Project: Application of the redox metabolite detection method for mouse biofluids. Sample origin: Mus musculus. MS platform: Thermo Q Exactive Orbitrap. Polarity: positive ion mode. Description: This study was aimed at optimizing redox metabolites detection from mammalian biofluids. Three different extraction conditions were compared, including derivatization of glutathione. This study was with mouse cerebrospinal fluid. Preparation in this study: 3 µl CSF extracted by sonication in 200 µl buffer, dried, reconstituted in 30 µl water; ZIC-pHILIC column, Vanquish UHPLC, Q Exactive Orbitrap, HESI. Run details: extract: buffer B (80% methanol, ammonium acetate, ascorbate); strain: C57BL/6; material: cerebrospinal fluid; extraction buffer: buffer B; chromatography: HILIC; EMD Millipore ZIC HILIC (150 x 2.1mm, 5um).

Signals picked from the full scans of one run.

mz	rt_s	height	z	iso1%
365.105	563	4.3e5	-	-
97.991	569	1.7e5	-	-
139.018	569	1.4e5	-	-
130.159	571	1.3e6	-	-
75.100	571	5.7e5	-	-
128.953	571	5.7e5	-	-
102.128	571	3.7e5	-	-
144.982	571	3.4e5	-	-
407.269	571	2.1e5	-	-
146.980	571	1.6e5	-	-
144.927	571	9.8e4	-	-
74.096	575	9.5e6	-	-
227.114	578	3.1e5	1	10
162.076	578	1.4e5	-	-
150.014	580	1.3e5	-	-
154.074	581	9.9e5	-	-
106.050	581	2.2e5	-	-
136.064	581	1.8e5	-	-
148.060	581	1.1e5	-	-
198.038	581	1.1e5	-	-
263.073	581	1.0e5	-	-
74.096	584	9.4e6	-	-
141.051	589	1.2e5	-	-
123.040	590	3.4e5	-	-
139.123	592	5.6e5	-	-
135.101	592	3.9e5	-	-
184.073	592	3.4e5	-	-
139.055	592	2.7e5	-	-
182.165	592	1.3e5	-	-
183.019	592	1.2e5	-	-
399.144	592	1.2e5	-	-
184.181	592	1.2e5	-	-
176.103	593	3.9e5	1	8
159.076	593	3.4e5	-	-
198.085	593	3.0e5	-	-
139.018	596	1.2e5	-	-
166.071	605	2.0e6	1	6
156.077	605	8.1e5	1	5
241.129	605	7.5e5	1	12
74.096	607	8.5e6	-	-
212.043	607	3.6e5	-	-
276.119	610	3.5e5	1	10
132.077	610	1.9e5	-	-
74.096	612	7.8e6	-	-
113.107	612	2.0e5	-	-
210.035	612	1.4e5	-	-
210.196	612	1.2e5	-	-
128.953	616	5.6e5	-	-
74.096	618	6.9e6	-	-
232.129	618	1.5e5	-	-
202.922	618	1.2e5	-	-
213.048	621	9.9e4	-	-
365.105	623	9.9e4	-	-
249.045	625	4.4e5	-	-
277.139	627	1.8e5	-	-
271.027	627	1.4e5	-	-
244.964	629	1.6e5	-	-
150.998	631	4.3e5	-	-
222.982	631	2.2e5	-	-
139.018	631	1.3e5	-	-
74.096	634	5.7e6	-	-
128.953	638	2.7e5	-	-
233.113	647	1.6e5	-	-
74.096	649	6.0e6	-	-
233.149	649	3.7e5	1	9
482.997	651	2.7e5	1	15
476.980	651	1.7e5	1	19
252.993	653	7.9e5	1	8
181.008	653	4.7e5	-	-
284.196	653	2.2e5	1	14
231.011	653	1.5e5	-	-
104.107	656	3.2e5	-	-
274.975	660	1.6e5	-	-
221.998	662	1.4e5	-	-
74.096	669	4.9e6	-	-
104.107	669	2.3e6	-	-
123.040	669	3.0e5	-	-
139.018	669	1.1e5	-	-
90.091	671	1.1e5	-	-
74.097	673	4.3e6	-	-
104.107	675	2.8e6	1	5
135.102	675	4.0e5	-	-
164.067	677	1.6e5	1	11
128.953	686	5.2e5	-	-
74.096	693	4.8e6	-	-
123.040	695	2.9e5	1	15
139.018	699	1.5e5	-	-
156.948	699	1.2e5	-	-
217.007	699	1.0e5	-	-
142.938	706	1.9e5	-	-
74.096	708	4.6e6	-	-
619.166	710	3.2e5	1	21
142.939	713	2.9e5	-	-
262.887	713	1.4e5	-	-
164.920	715	3.2e5	-	-
203.150	721	1.5e5	-	-
139.018	728	1.4e5	-	-
74.096	737	4.2e6	-	-
74.097	743	3.3e6	-	-
139.018	745	1.4e5	-	-
139.018	752	1.3e5	-	-
128.953	759	7.5e5	-	-
186.944	759	1.3e5	-	-
162.929	759	1.2e5	-	-
139.018	763	1.3e5	-	-
74.096	772	5.0e6	-	-
189.160	772	8.9e5	1	10
191.139	778	4.0e5	1	9
139.018	778	1.5e5	-	-
135.102	780	3.9e5	-	-
74.096	785	4.7e6	-	-
139.018	791	1.2e5	-	-
135.102	798	3.5e5	-	-
75.100	798	2.2e5	-	-
74.096	802	4.0e6	-	-
135.102	807	3.6e5	-	-
139.018	807	1.3e5	-	-
161.128	807	1.1e5	-	-
74.096	811	3.5e6	-	-
74.096	815	4.3e6	-	-
135.102	818	3.7e5	-	-
139.018	818	1.3e5	-	-
74.096	822	4.8e6	-	-
157.170	822	4.2e5	-	-
130.086	833	3.0e5	-	-
114.091	843	4.7e5	-	-
139.018	844	1.1e5	-	-
74.096	847	5.8e6	-	-
191.077	847	1.2e5	-	-
147.113	849	1.8e6	1	7
130.086	849	9.4e5	1	8
155.127	849	8.3e5	-	-
137.103	850	4.0e5	-	-
139.018	855	1.2e5	-	-
246.181	858	2.0e5	1	11
74.096	859	6.4e6	-	-
139.018	867	1.3e5	-	-
135.101	871	4.3e5	-	-
123.040	871	2.9e5	1	6
149.023	871	2.8e5	-	-
74.096	873	4.9e6	-	-
74.096	876	6.7e6	-	-
135.101	882	4.6e5	-	-
175.119	883	5.5e6	1	7
184.124	883	3.4e5	-	-
113.107	883	2.1e5	-	-
184.130	883	1.2e5	-	-
185.127	885	7.4e6	-	-
74.096	886	6.7e6	1	5
139.018	888	1.1e5	-	-
175.119	891	5.0e6	-	-
74.096	897	5.6e6	-	-
139.018	907	1.1e5	-	-
74.096	910	6.3e6	-	-
114.091	916	4.9e5	-	-
135.101	916	3.9e5	-	-
102.128	916	2.8e5	1	7
139.018	921	1.2e5	-	-
135.101	924	4.0e5	-	-
136.950	924	1.1e5	-	-
139.018	926	9.8e4	-	-
139.123	929	6.0e5	-	-
74.096	930	5.0e6	-	-
135.101	933	4.0e5	-	-
114.091	935	4.7e5	-	-
139.018	935	1.1e5	-	-
139.123	941	5.4e5	-	-
114.091	942	4.9e5	-	-
139.018	944	1.1e5	-	-
135.101	945	3.9e5	-	-
139.018	956	1.1e5	-	-
74.096	962	5.8e6	1	5
111.092	963	2.0e5	-	-
139.018	966	1.1e5	-	-
74.096	971	4.6e6	-	-
139.123	971	6.7e5	-	-
114.091	975	5.2e5	-	-
139.123	983	5.8e5	-	-
74.096	986	3.3e6	-	-
135.101	986	3.8e5	-	-
139.123	990	6.1e5	-	-
74.096	999	3.3e6	-	-
114.091	1001	4.7e5	-	-
139.123	1005	6.0e5	-	-
139.018	1009	1.1e5	-	-
135.101	1013	3.8e5	-	-
139.123	1021	6.3e5	-	-
74.096	1027	4.5e6	-	-
149.023	1027	2.5e5	-	-
74.096	1033	4.3e6	-	-
143.040	1036	2.7e5	-	-
114.091	1037	5.1e5	-	-
339.263	1039	2.1e5	-	-
139.123	1040	6.9e5	-	-
74.096	1052	4.3e6	-	-
135.101	1054	3.8e5	-	-
123.055	1058	1.2e5	-	-
114.091	1060	4.8e5	-	-
114.091	1064	4.7e5	-	-
135.101	1066	4.0e5	-	-
74.096	1070	3.9e6	-	-
139.123	1070	7.7e5	-	-
74.096	1078	4.3e6	-	-
139.123	1078	7.1e5	-	-
274.944	1079	1.0e5	-	-
114.091	1082	5.1e5	-	-
198.001	1082	1.7e5	-	-
123.040	1087	1.8e5	-	-
143.040	1088	3.0e5	-	-
75.100	1088	1.7e5	-	-
374.903	1088	1.5e5	-	-
135.101	1101	3.8e5	-	-
143.040	1102	3.1e5	-	-
139.123	1104	5.7e5	-	-
197.017	1104	1.2e5	-	-
139.123	1116	6.6e5	-	-
74.096	1117	3.6e6	-	-
297.960	1120	9.6e4	-	-
128.953	1122	9.2e5	-	-
114.091	1126	4.9e5	-	-
273.960	1126	9.7e4	-	-
139.123	1131	6.3e5	-	-
143.040	1132	3.0e5	-	-
296.925	1140	1.8e5	-	-
143.040	1141	2.9e5	-	-
218.949	1143	1.2e5	-	-
74.096	1144	3.9e6	1	4
139.123	1144	6.9e5	-	-
268.893	1144	1.0e5	-	-
128.953	1146	3.3e6	-	-
202.921	1146	2.1e5	-	-
226.936	1147	1.1e5	-	-
308.885	1147	1.1e5	-	-
180.964	1149	1.5e5	-	-
139.123	1150	7.2e5	-	-
113.107	1152	3.7e5	-	-
316.188	1152	1.0e5	-	-
74.096	1159	3.3e6	-	-
234.077	1159	2.0e5	-	-
135.101	1162	4.4e5	-	-
128.948	1165	1.3e5	-	-
605.792	1167	1.4e5	-	-
114.091	1168	5.6e5	-	-
592.828	1168	2.5e5	-	-
128.958	1168	1.2e5	-	-
594.801	1168	1.0e5	-	-
822.792	1168	1.0e5	-	-
625.786	1168	9.7e4	1	40
826.738	1170	1.5e5	-	-
499.828	1170	1.2e5	-	-
844.773	1170	9.7e4	-	-
656.801	1171	1.1e5	-	-
128.958	1174	1.6e5	-	-
446.845	1177	1.2e6	-	-
552.810	1177	8.8e5	1	7
486.838	1177	6.8e5	-	-
424.864	1177	4.6e5	-	-
658.774	1177	4.2e5	-	-
636.792	1177	3.4e5	-	-
296.917	1177	3.3e5	-	-
592.802	1177	3.0e5	1	8
698.791	1177	2.1e5	-	-
764.737	1177	1.8e5	-	-
654.828	1177	1.8e5	-	-
128.948	1177	1.8e5	-	-
742.756	1177	1.3e5	-	-
698.764	1177	1.2e5	-	-
398.884	1177	1.2e5	-	-
760.792	1177	1.1e5	-	-
738.811	1177	1.0e5	-	-
623.828	1177	9.8e4	-	-
340.881	1179	2.0e6	1	4
318.899	1179	5.8e5	-	-
208.938	1179	5.2e5	-	-
135.101	1179	4.5e5	-	-
252.928	1179	3.6e5	-	-
314.902	1179	3.3e5	-	-
530.829	1179	3.2e5	-	-
358.892	1179	2.6e5	-	-
720.774	1179	2.0e5	-	-
464.882	1179	1.5e5	-	-
402.882	1180	4.3e5	-	-
420.866	1180	1.8e5	-	-
212.032	1180	1.3e5	-	-
354.895	1180	1.3e5	-	-
128.953	1182	2.5e7	1	1
234.917	1182	5.0e6	1	3
168.946	1182	2.5e6	1	1
782.774	1182	1.5e5	-	-
157.083	1182	1.1e5	-	-
771.783	1182	1.0e5	-	-
274.910	1184	4.0e6	1	2
380.874	1184	1.3e6	-	-
614.810	1184	2.8e5	1	9
508.846	1184	2.4e5	-	-
128.949	1184	2.0e5	-	-
570.846	1184	1.6e5	-	-
486.864	1184	1.5e5	-	-
140.971	1185	2.0e5	-	-
676.809	1185	1.9e5	-	-
541.819	1190	1.6e5	-	-
906.775	1190	9.9e4	-	-
804.757	1191	1.6e5	-	-
561.828	1191	1.1e5	-	-
667.793	1191	1.1e5	-	-
144.927	1208	7.1e5	-	-
396.848	1211	1.4e5	-	-
462.820	1211	9.8e4	-	-
290.884	1212	2.7e5	-	-
356.855	1212	1.7e5	-	-
250.891	1214	3.3e5	-	-
139.123	1215	6.4e5	-	-
184.920	1217	1.7e5	-	-
144.927	1218	1.2e6	1	2
114.091	1221	4.8e5	-	-
306.858	1221	1.1e5	-	-
74.096	1227	3.0e6	-	-
160.901	1227	7.2e5	-	-
135.102	1227	4.0e5	-	-
266.865	1227	1.7e5	-	-
332.162	1230	9.8e4	-	-
160.901	1233	8.6e5	1	1
176.875	1233	2.2e5	-	-
282.839	1235	1.2e5	-	-
144.927	1238	9.3e5	-	-
200.894	1238	1.2e5	-	-
143.040	1247	3.0e5	-	-
74.096	1250	3.2e6	-	-
139.123	1250	7.0e5	-	-
